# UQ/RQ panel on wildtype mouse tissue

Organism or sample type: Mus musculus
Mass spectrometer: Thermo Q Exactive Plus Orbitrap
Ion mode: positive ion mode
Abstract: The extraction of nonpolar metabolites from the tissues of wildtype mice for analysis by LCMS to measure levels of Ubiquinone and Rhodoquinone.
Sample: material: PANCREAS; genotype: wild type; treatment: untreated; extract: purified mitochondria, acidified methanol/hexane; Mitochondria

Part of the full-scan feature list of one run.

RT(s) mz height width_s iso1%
272 836.572 1.8e5 3 49
272 959.793 1.7e5 2 63
272 814.647 1.5e5 5 80
272 926.765 1.5e5 6 75
272 615.583 1.5e5 5 -
272 717.425 1.5e5 3 40
272 874.743 1.4e5 4 -
272 749.518 1.4e5 4 73
272 629.535 1.3e5 2 -
272 630.617 1.1e5 4 -
272 702.566 1.0e5 4 -
272 609.535 9.8e4 2 -
272 817.471 9.7e4 16 40
272 794.698 9.4e4 10 -
272 707.483 9.2e4 4 -
272 774.593 8.9e4 6 -
272 821.566 8.6e4 3 -
272 674.575 1.2e6 2 47
272 634.542 9.9e5 3 46
272 830.636 5.2e5 5 56
272 786.589 3.9e5 4 63
272 758.574 3.0e5 5 74
272 603.536 2.6e5 9 -
272 856.647 1.5e5 4 75
272 780.539 1.2e5 4 -
272 757.626 9.3e4 6 -
272 699.593 9.0e4 7 -
272 813.653 8.7e4 4 -
272 813.494 8.5e4 4 -
273 607.393 2.9e6 2 43
273 624.419 1.0e6 3 -
273 652.450 7.7e5 2 45
273 660.551 5.4e5 4 44
273 687.563 3.4e5 6 36
273 937.813 3.1e5 4 63
273 644.497 2.6e5 4 -
273 812.512 2.0e5 6 56
273 629.375 1.3e5 2 37
273 719.539 1.3e5 10 -
273 694.460 1.0e5 3 -
